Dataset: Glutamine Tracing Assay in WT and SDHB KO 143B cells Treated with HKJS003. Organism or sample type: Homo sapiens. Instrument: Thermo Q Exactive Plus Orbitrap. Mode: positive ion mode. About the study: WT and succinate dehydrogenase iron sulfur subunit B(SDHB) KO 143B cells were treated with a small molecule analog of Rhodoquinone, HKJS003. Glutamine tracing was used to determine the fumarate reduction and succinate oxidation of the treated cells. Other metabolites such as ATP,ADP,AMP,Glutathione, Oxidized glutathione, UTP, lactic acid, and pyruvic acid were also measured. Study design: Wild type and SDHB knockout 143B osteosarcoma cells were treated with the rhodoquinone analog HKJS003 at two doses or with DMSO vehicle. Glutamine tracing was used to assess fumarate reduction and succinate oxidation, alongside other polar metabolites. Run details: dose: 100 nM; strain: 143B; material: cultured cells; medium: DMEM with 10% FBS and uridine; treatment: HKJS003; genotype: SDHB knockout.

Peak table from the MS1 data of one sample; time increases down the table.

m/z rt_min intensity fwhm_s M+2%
367.062 11.67 4.1e4 41 -
190.050 11.67 4.1e4 153 -
183.102 11.67 3.1e4 12 -
278.881 11.67 3.0e4 15 -
78.956 11.67 2.7e4 15 -
203.223 11.67 2.5e4 25 -
167.093 11.67 2.2e4 15 -
394.017 11.70 9.3e4 36 -
373.032 11.70 9.1e4 42 -
205.086 11.70 3.3e4 10 -
257.153 11.70 2.5e4 13 -
169.097 11.70 2.3e4 7 -
410.021 11.72 9.2e4 41 -
400.031 11.72 7.8e4 38 -
237.955 11.72 6.7e4 77 -
84.064 11.72 2.9e4 51 -
183.111 11.72 2.8e4 13 -
432.003 11.72 2.3e4 25 -
142.098 11.72 2.1e4 25 -
91.055 11.74 5.0e4 17 -
431.006 11.74 4.0e4 38 -
205.004 11.74 3.1e4 78 -
160.097 11.74 2.5e4 13 -
686.201 11.74 2.4e4 19 -
132.066 11.74 2.2e4 6 -
404.008 11.77 9.6e4 44 -
180.067 11.77 2.6e4 25 -
357.250 11.79 6.4e4 25 -
138.066 11.79 3.9e4 12 -
155.107 11.79 3.0e4 17 -
197.154 11.79 2.5e4 59 -
105.050 11.79 2.5e4 12 -
420.332 11.79 2.4e4 19 -
97.065 11.82 3.5e4 38 -
88.079 11.82 2.9e4 12 -
211.133 11.82 2.6e4 45 -
405.010 11.84 1.5e5 13 -
598.069 11.84 1.2e5 13 -
422.036 11.84 5.6e4 13 -
581.042 11.84 4.8e4 7 -
186.912 11.84 4.7e4 51 -
108.081 11.84 3.9e4 64 -
141.984 11.84 3.5e4 46 -
289.274 11.84 3.0e4 36 -
152.082 11.84 2.5e4 13 -
626.100 11.87 7.8e4 13 -
625.006 11.87 5.5e4 12 -
527.987 11.87 3.4e4 12 -
196.133 11.87 2.6e4 42 -
137.059 11.87 2.6e4 23 -
213.216 11.87 2.5e4 13 -
117.111 11.87 2.4e4 10 -
259.957 11.87 2.0e4 9 -
603.025 11.89 1.0e5 13 -
524.996 11.89 4.8e4 17 -
284.889 11.89 2.7e4 45 -
170.154 11.89 2.5e4 12 -
248.237 11.89 2.1e4 12 -
523.999 11.91 1.0e5 19 -
303.921 11.91 3.0e4 25 -
377.229 11.91 2.5e4 6 -
87.045 11.91 2.4e4 10 -
244.033 11.91 2.2e4 22 -
272.222 11.94 2.6e4 15 -
175.090 11.94 2.5e4 23 -
165.102 11.94 2.4e4 22 -
545.981 11.94 2.2e4 10 -
526.990 11.96 5.1e4 17 -
244.191 11.96 3.3e4 22 -
237.185 11.96 3.2e4 30 -
760.221 11.96 3.0e4 26 -
429.279 11.96 2.9e4 13 -
149.060 11.99 3.7e4 45 -
261.952 11.99 3.4e4 12 -
192.175 11.99 3.0e4 15 -
123.117 11.99 2.9e4 19 -
218.984 11.99 2.7e4 28 -
180.045 11.99 2.6e4 30 -
406.949 11.99 2.5e4 13 -
161.096 11.99 2.4e4 16 -
278.881 11.99 2.2e4 13 -
164.930 12.01 2.5e5 64 -
76.104 12.01 2.9e4 13 -
340.884 12.01 2.9e4 19 -
150.128 12.01 2.4e4 9 -
243.158 12.03 5.2e4 22 -
258.939 12.03 3.9e4 64 -
75.103 12.03 3.8e4 51 -
143.118 12.03 3.7e4 23 -
133.080 12.03 3.2e4 52 -
97.040 12.03 3.1e4 44 -
121.102 12.03 3.1e4 17 -
200.128 12.03 3.0e4 22 -
197.017 12.03 2.6e4 36 -
183.102 12.03 2.4e4 22 -
130.050 12.03 2.2e4 19 -
104.037 12.03 2.2e4 9 -
183.975 12.06 9.8e4 81 -
201.973 12.06 8.6e4 57 -
120.973 12.06 3.8e4 49 -
